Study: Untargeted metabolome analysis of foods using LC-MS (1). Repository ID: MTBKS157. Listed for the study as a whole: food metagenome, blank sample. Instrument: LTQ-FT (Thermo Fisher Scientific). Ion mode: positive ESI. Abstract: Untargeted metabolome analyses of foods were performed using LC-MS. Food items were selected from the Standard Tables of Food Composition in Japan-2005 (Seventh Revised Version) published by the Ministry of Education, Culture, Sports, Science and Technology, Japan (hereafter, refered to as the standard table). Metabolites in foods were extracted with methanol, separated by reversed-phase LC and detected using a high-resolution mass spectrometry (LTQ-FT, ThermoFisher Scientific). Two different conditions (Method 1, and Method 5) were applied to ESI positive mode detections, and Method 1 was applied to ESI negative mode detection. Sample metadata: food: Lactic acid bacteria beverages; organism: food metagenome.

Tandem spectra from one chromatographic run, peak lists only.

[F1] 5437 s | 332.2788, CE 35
279.1847(100.0); 315.0676(95.2); 314.2465(86.7); 283.1250(62.3); 227.1931(43.0); 261.2462(39.1); 169.0874(25.2); 295.8230(19.8); 220.8961(17.5); 255.2258(16.5)

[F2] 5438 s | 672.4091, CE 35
655.3477(100.0); 551.2977(13.4); 373.2405(5.0)

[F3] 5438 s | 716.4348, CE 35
699.2693(100.0); 595.2779(16.1); 681.1733(5.3); 655.1186(4.0); 373.2593(3.8); 575.6691(3.2)

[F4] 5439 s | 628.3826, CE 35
611.2250(100.0); 507.3549(19.4); 417.1080(3.9)

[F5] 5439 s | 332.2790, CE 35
315.0627(100.0); 314.0039(95.0); 279.2432(50.8); 283.0101(41.9); 301.1241(38.9); 297.0989(21.6); 255.1569(16.8); 219.1890(15.7); 139.1214(14.3); 203.9645(12.6)

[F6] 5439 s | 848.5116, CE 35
831.4578(100.0); 727.3774(18.1); 373.4020(10.3); 830.8219(9.5); 355.3253(8.2); 549.3840(7.5); 646.6100(6.7); 485.4042(6.4); 309.2661(6.3); 397.4202(5.9)

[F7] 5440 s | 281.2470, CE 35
263.2062(100.0); 245.2910(19.3); 211.1629(6.1); 221.2795(5.7); 225.1395(4.7); 239.1986(4.4); 185.0906(4.1); 183.1034(3.8); 171.0375(3.8)

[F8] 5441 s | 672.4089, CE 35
655.2921(100.0); 551.2628(18.1); 373.3447(6.8)

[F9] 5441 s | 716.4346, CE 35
699.4397(100.0); 698.7283(26.5); 595.4161(12.7); 373.2119(4.7); 417.1610(3.6); 592.9563(3.2)

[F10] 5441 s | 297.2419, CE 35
279.1334(100.0); 239.1690(16.2); 237.1066(8.1); 261.1488(6.4); 221.1359(4.9); 197.0247(4.5); 243.1151(4.4); 122.9680(3.5); 203.1306(3.2); 153.0493(3.1)

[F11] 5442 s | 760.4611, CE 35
743.1514(100.0); 639.3409(16.6); 309.0846(8.1); 373.1142(6.2); 743.8065(6.0); 357.1566(5.5); 725.3517(4.9); 417.0610(4.3); 248.9005(4.1); 415.2183(4.0)

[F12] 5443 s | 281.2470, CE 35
263.2206(100.0); 245.2271(29.3); 221.1675(6.7); 211.0883(6.2); 196.9817(5.0); 169.0121(5.0); 185.1093(4.7); 225.0619(4.0); 170.9923(3.5); 183.0517(3.5)

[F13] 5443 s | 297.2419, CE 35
279.2025(100.0); 239.1882(17.5); 237.2104(7.1); 261.1800(4.6); 196.9454(4.6); 243.0163(3.8); 203.2220(3.1)

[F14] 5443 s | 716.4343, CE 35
699.3398(100.0); 595.2700(13.9); 373.2490(5.4); 593.5435(4.7); 670.3649(3.1)

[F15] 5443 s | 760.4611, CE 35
743.2514(100.0); 639.3015(22.9); 505.2043(19.6); 373.0703(12.0); 312.9667(10.4); 699.4796(5.7); 623.3135(5.2); 417.0181(4.1); 494.1968(4.0); 548.7383(3.9)

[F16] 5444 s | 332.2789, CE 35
313.9495(100.0); 315.0057(87.7); 283.2211(63.5); 279.2812(43.7); 301.1466(39.6); 172.8247(26.8); 120.9877(26.4); 155.1700(23.9); 261.3038(22.9); 174.1819(20.7)

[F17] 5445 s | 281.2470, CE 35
263.2499(100.0); 245.2444(31.2); 211.2064(19.8); 197.1796(10.9); 185.1011(8.7); 157.1678(7.7); 129.0651(5.4); 221.1454(4.2); 175.1643(4.1); 111.0473(3.7)

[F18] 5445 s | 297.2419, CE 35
279.1925(100.0); 239.1045(14.9); 261.2060(6.3); 243.0883(5.2); 197.0247(5.0); 237.1850(4.9)

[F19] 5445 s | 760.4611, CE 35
743.2448(100.0); 639.2502(13.0); 417.0760(6.1); 699.4091(4.0); 724.4672(3.7); 551.4348(3.6)

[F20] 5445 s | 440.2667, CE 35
422.4421(100.0); 189.0354(25.6); 423.4285(25.0); 353.0795(20.3); 245.3106(20.3); 387.0649(19.8); 432.2263(16.9); 323.3145(16.7); 180.8686(14.2); 399.1891(13.6)

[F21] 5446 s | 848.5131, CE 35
831.2934(100.0); 727.5015(13.4); 265.1154(9.7); 815.9170(6.3); 353.1550(5.8); 812.7680(5.4); 251.2220(5.0); 461.1147(4.9); 829.8139(4.6); 639.3618(3.9)

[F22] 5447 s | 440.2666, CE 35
422.3763(100.0); 421.4865(41.5); 404.8764(22.4); 247.0450(15.8); 409.3979(10.7); 178.9088(10.2); 211.0108(9.5); 237.1134(9.3); 357.3513(8.6); 191.1228(8.5)

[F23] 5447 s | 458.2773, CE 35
440.2776(100.0); 405.1666(91.6); 412.1436(78.4); 441.4203(70.3); 423.1953(46.2); 374.3262(38.5); 235.1445(32.9); 379.2072(29.9); 168.9879(15.4); 233.2070(15.4)

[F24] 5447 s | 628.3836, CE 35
611.2128(100.0); 612.3208(75.1); 507.4072(7.8); 508.3679(3.2)

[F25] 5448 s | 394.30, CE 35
348.1298(100.0); 376.2650(44.1); 358.7161(18.1); 122.8595(15.7); 377.0571(12.5); 345.9219(11.8); 385.2388(11.8); 263.7899(10.0); 177.1476(9.2); 330.4006(8.3)

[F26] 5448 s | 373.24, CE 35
355.3194(100.0); 299.3389(9.3); 173.0714(9.1); 327.3447(7.8); 214.8719(7.0); 324.2145(5.3); 195.0728(4.9); 341.4216(4.7); 121.0516(4.0); 264.9973(3.8)

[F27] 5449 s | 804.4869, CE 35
787.3533(100.0); 388.8328(7.3); 271.1013(6.6); 683.3826(3.9); 631.3388(3.5); 467.2486(3.1)

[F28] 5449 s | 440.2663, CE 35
281.0992(100.0); 422.2138(77.3); 353.3626(67.4); 405.3526(67.4); 333.1899(58.2); 366.9744(53.2); 192.8350(34.5); 286.2806(22.2); 391.0421(21.1); 239.0676(18.6)

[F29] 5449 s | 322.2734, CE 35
304.3157(100.0); 305.2737(26.9); 307.1378(13.1); 263.2278(11.9); 143.0841(11.7); 220.2639(8.9); 291.1305(8.9); 236.0923(8.1); 148.9464(7.6); 221.0253(7.6)

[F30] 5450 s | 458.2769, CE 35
440.2560(100.0); 409.2143(49.9); 189.0375(31.9); 373.1419(31.2); 413.0106(28.8); 369.3549(22.0); 412.1316(20.8); 417.7516(19.6); 395.2326(18.4); 138.8724(16.1)

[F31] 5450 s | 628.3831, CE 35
612.2946(100.0); 611.1833(85.9); 507.3039(13.4); 508.3793(11.3)

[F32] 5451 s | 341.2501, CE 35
325.3740(100.0); 249.2362(4.2); 175.0237(3.7); 301.1772(3.6); 307.3211(3.4)

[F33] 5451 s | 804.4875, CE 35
787.3621(100.0); 683.4300(19.9); 461.0275(19.4); 758.5605(11.4); 593.4044(9.8); 507.0508(8.8); 704.4794(6.8); 265.1074(4.8)

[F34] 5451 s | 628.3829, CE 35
612.2322(100.0); 611.2603(91.8); 508.2977(11.5); 507.2990(11.2)

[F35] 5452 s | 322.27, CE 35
304.2301(100.0); 305.1685(22.5); 266.2879(13.7); 281.0812(10.7); 255.1436(8.8); 302.2266(7.1); 189.1932(6.5); 235.2255(6.5); 264.7748(6.2); 286.7086(5.8)

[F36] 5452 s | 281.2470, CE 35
265.1807(100.0); 247.2256(50.0); 225.1095(18.0); 191.1881(6.3); 198.9761(6.3); 229.1065(6.2); 149.1179(5.3); 150.9947(4.7); 120.9739(4.7); 94.9329(3.8)

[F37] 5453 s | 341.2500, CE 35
323.3345(100.0); 247.3049(4.4); 187.0457(3.9); 313.2661(3.7)

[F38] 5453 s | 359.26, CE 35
341.2522(100.0); 265.2766(16.0); 247.1480(7.0)

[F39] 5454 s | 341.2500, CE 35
325.2551(100.0); 307.3477(5.6); 301.2091(4.3)

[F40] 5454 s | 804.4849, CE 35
787.2971(100.0); 683.2319(16.0); 758.1614(7.5); 355.0795(6.7); 401.3801(5.1); 636.9132(4.3); 399.4154(4.3); 553.3653(4.0); 417.1808(4.0); 599.1346(4.0)

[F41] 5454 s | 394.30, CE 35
376.1729(100.0); 292.2773(51.5); 340.8052(48.3); 348.2870(39.4); 310.3505(35.3); 377.0096(34.8); 335.3558(33.4); 359.6776(24.1); 296.0872(22.6); 220.1396(19.1)

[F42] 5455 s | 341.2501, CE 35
323.3252(100.0); 305.3392(5.8); 187.1710(4.2); 247.2370(3.6)

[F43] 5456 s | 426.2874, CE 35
408.1777(100.0); 400.0642(31.5); 409.1919(30.9); 355.0517(22.1); 340.2455(15.2); 320.8729(14.2); 334.9665(13.5); 281.2261(13.4); 327.0244(10.5); 333.9149(9.8)

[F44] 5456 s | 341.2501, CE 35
325.1838(100.0); 307.1802(4.1)

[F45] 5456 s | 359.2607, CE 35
341.2538(100.0); 251.2263(28.1); 265.3039(9.3); 315.1579(4.3); 323.3803(3.2)

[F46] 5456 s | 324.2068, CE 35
268.1817(100.0)

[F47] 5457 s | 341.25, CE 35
323.3517(100.0); 305.2152(3.7)

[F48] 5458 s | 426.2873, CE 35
408.2129(100.0); 381.7287(16.7); 397.7653(16.3); 332.1354(13.1); 263.3295(11.9); 406.9374(11.9); 359.8366(9.9); 396.8913(8.5); 409.8141(6.5); 128.9237(4.0)

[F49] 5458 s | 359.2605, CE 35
341.3414(100.0); 251.3138(27.3); 265.3200(8.3); 247.2661(8.0); 323.2846(5.2)

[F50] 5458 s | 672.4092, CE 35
656.2615(100.0); 655.4166(40.3); 461.3242(9.6); 508.3591(8.2); 521.0135(6.9); 637.9866(6.0); 552.5209(5.7); 627.9001(5.5); 537.1932(5.5); 512.1635(4.2)

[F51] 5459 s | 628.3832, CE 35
611.2226(100.0); 507.1936(13.8)

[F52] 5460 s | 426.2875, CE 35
408.2206(100.0); 409.2552(20.3); 339.0909(17.1); 281.1626(14.7); 367.0694(10.5); 337.0349(10.3); 209.1987(8.0); 394.2497(6.6); 247.2561(6.4); 374.6716(6.0)

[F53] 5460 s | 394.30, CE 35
376.1136(100.0); 385.3965(23.2); 291.9899(20.8); 353.1707(16.4); 205.1935(15.2); 144.9265(14.6); 206.9109(14.5); 348.0810(13.2); 373.3254(12.9); 357.3354(10.2)

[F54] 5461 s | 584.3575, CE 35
567.2093(100.0); 463.1357(12.3); 565.6276(3.1)

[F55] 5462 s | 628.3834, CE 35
611.2026(100.0); 507.2332(19.1)

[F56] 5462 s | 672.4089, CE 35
655.2780(100.0); 551.3547(10.7); 653.5154(3.6)

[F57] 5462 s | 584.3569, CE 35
567.1952(100.0); 463.2087(13.1); 561.2489(4.9); 566.0382(3.2)

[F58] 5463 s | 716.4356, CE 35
699.3189(100.0); 700.2505(45.0); 596.2627(17.2); 463.8859(13.5); 481.1300(10.0); 339.3539(8.9); 551.4557(8.1); 387.1650(6.3); 449.2070(6.2); 417.9684(5.3)

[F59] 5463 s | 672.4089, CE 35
656.2359(100.0); 655.3476(95.5); 552.2396(36.8); 445.6991(25.1); 419.1242(9.6); 358.0845(9.1); 357.0853(7.5); 629.3843(7.5); 606.0381(6.3); 568.5250(6.2)

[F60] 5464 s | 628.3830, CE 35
611.1972(100.0); 507.2624(10.5)
